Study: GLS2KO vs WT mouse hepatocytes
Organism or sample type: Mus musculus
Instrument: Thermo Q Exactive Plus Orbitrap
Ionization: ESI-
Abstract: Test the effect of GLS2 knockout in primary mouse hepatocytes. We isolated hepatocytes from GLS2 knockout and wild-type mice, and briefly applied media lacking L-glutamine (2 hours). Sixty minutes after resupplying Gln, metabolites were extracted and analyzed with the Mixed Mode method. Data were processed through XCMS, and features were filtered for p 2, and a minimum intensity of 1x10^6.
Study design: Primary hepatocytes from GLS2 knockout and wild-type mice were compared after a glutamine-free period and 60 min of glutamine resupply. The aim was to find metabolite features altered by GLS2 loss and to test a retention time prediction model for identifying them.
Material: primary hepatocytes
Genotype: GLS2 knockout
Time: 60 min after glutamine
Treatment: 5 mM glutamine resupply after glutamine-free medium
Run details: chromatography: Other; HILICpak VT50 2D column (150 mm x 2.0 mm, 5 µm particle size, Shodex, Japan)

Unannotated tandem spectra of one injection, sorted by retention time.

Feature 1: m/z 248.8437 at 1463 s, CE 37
m=98.9493;h=999
m=112.9859;h=21
m=126.9055;h=97
m=248.8440;h=137

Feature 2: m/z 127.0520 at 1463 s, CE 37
m=126.9053;h=999
m=127.0494;h=9

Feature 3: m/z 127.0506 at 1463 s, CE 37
m=126.9052;h=999
m=127.0513;h=11

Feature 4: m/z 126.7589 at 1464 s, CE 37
m=126.9054;h=999
m=127.0487;h=7

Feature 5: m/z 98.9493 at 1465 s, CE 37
m=82.9544;h=40
m=98.9493;h=999

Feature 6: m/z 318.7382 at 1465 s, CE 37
m=109.9425;h=75
m=126.9051;h=259
m=128.1145;h=51
m=148.1402;h=57
m=194.0318;h=64
m=237.0258;h=56
m=241.8104;h=80
m=249.8219;h=73
m=318.7381;h=999

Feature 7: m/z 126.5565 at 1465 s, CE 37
m=126.9053;h=999

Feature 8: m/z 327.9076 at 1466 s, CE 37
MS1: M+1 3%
m=126.9053;h=999

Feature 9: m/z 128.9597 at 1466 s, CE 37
m=56.2015;h=787
m=61.8632;h=829
m=71.9288;h=699
m=117.1482;h=809
m=124.5502;h=795
m=125.8484;h=999

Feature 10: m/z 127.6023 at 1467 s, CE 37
m=76.0069;h=879
m=112.0042;h=999
m=121.1391;h=983

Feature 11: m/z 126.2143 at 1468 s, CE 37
m=50.8217;h=220
m=51.6767;h=254
m=57.1273;h=230
m=71.9662;h=266
m=72.9373;h=235
m=74.7112;h=234
m=103.0008;h=255
m=126.2150;h=999

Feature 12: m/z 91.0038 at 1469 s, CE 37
m=50.4468;h=850
m=66.2028;h=951
m=72.6442;h=999
m=74.6256;h=778
m=76.9514;h=829

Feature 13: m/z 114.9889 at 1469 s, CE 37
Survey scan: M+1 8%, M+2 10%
m=69.5522;h=61
m=71.6818;h=67
m=71.6849;h=148
m=97.3831;h=82
m=102.9889;h=999

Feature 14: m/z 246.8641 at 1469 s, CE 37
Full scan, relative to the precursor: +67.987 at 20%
m=62.9319;h=34
m=78.9591;h=53
m=126.9053;h=999
m=132.9539;h=36
m=132.9788;h=34
m=230.0233;h=76

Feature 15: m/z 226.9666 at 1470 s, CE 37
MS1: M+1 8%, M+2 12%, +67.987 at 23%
m=102.9890;h=266
m=126.8786;h=32
m=130.9839;h=793
m=158.9790;h=999
m=172.1373;h=32

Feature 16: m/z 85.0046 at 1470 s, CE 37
m=85.0045;h=999

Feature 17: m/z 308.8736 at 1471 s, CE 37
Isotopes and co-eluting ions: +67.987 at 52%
m=72.0941;h=116
m=84.0170;h=59
m=85.8672;h=70
m=104.9699;h=64
m=126.9054;h=999
m=218.2224;h=60
m=234.1962;h=60

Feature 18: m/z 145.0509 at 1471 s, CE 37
m=57.7359;h=824
m=82.6296;h=999
m=105.0706;h=989
m=138.5249;h=768

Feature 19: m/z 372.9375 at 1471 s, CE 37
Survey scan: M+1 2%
m=126.9053;h=999
m=349.3301;h=20

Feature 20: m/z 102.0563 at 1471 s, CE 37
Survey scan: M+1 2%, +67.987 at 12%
m=72.4004;h=307
m=102.0564;h=999

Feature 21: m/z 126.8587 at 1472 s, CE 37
m=126.9053;h=999
m=127.0516;h=7

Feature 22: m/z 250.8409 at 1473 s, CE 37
m=100.9463;h=999
m=126.9054;h=102
m=250.8402;h=192

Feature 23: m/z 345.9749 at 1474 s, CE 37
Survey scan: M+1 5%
m=56.0265;h=208
m=100.9463;h=999
m=192.9888;h=258
m=316.9919;h=273

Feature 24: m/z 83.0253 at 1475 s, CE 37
m=68.5540;h=61
m=71.3639;h=83
m=71.3677;h=297
m=83.0254;h=999

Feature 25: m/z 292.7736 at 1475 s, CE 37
m=66.0805;h=28
m=102.8616;h=35
m=126.9054;h=999
m=292.7746;h=320

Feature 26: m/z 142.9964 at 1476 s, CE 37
m=52.0197;h=142
m=71.0527;h=141
m=75.0089;h=999
m=114.9888;h=690

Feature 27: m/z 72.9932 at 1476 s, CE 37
m=72.9932;h=999

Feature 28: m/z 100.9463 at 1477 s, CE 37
m=84.9514;h=41
m=100.9464;h=999

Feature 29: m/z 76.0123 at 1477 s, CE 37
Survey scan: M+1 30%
m=51.3867;h=111
m=51.7987;h=109
m=64.4839;h=151
m=71.5478;h=680
m=76.0122;h=999

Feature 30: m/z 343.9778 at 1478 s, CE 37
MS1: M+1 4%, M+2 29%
m=71.0515;h=62
m=71.0545;h=449
m=90.9844;h=64
m=98.9492;h=999
m=173.8115;h=61
m=202.8304;h=62

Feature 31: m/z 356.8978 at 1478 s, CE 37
m=62.9701;h=42
m=68.7410;h=48
m=72.3590;h=70
m=79.3017;h=47
m=81.3867;h=40
m=126.9054;h=999

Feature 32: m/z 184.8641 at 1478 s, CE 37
m=81.0535;h=50
m=126.9054;h=999
m=173.1790;h=45
m=184.8644;h=272

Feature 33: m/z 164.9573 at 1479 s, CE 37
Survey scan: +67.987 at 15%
m=58.5103;h=32
m=72.7838;h=35
m=78.9591;h=523
m=93.7426;h=33
m=96.9698;h=999
m=100.7527;h=33
m=113.8166;h=34
m=120.9550;h=72

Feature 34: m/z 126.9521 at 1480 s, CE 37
m=126.9053;h=999

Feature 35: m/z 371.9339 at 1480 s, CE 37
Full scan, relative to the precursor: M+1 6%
m=126.9053;h=999

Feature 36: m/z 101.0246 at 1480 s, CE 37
m=84.9514;h=999

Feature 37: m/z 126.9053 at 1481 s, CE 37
m=126.9053;h=999

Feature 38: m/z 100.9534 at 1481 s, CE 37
m=84.9514;h=999

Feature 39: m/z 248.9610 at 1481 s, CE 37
m=98.9492;h=999
m=112.9859;h=28
m=126.9053;h=110

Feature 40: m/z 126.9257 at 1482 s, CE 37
m=126.9053;h=999

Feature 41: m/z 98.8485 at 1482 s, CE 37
m=82.9544;h=999

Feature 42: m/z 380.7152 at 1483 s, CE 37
m=126.9053;h=999
m=380.7157;h=86

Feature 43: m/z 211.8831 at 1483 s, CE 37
m=51.3864;h=28
m=80.8398;h=30
m=83.9448;h=26
m=95.3987;h=28
m=126.9053;h=999
m=150.7497;h=30
m=158.7357;h=30
m=211.8826;h=55

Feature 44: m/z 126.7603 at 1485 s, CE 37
m=126.9053;h=999
m=127.0490;h=6

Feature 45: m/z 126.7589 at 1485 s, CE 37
m=126.9054;h=999
m=127.0497;h=8

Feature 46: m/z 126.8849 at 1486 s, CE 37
m=126.9053;h=999

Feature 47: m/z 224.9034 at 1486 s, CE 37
m=56.0355;h=21
m=73.0651;h=31
m=126.9053;h=999

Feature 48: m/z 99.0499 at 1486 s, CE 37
m=82.9542;h=999
m=99.0487;h=194

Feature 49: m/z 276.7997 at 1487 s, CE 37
m=126.9053;h=999
m=276.7999;h=798

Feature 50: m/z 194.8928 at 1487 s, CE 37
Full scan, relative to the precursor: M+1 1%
m=126.9054;h=999
m=194.8934;h=43

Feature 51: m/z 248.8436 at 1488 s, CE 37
m=98.9493;h=999
m=112.9860;h=21
m=126.9055;h=110
m=248.8441;h=178

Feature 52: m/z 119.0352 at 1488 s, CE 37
m=50.0051;h=616
m=54.6881;h=647
m=58.5356;h=755
m=66.1151;h=683
m=66.8762;h=642
m=72.3243;h=992
m=103.9524;h=639
m=119.0354;h=999

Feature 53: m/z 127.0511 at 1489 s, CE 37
m=126.9054;h=999

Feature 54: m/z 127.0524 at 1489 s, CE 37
m=126.9053;h=999
m=127.0487;h=8

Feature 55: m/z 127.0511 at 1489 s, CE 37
m=126.9053;h=999
m=127.0494;h=11

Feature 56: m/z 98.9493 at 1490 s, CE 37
m=82.9543;h=47
m=98.9493;h=999

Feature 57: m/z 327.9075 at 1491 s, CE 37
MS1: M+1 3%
m=126.9052;h=999

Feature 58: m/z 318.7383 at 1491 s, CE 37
m=55.6418;h=71
m=70.4625;h=69
m=72.7858;h=106
m=79.7057;h=67
m=91.8503;h=70
m=99.3060;h=63
m=126.9055;h=177
m=220.5397;h=75
m=318.7389;h=999

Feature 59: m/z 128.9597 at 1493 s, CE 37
m=52.0952;h=835
m=53.6234;h=766
m=53.9828;h=607
m=58.8243;h=717
m=62.0598;h=617
m=72.3829;h=999
m=91.2179;h=691
m=96.1125;h=620

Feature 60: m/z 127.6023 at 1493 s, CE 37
m=53.9052;h=996
m=81.9779;h=890
m=121.1339;h=999
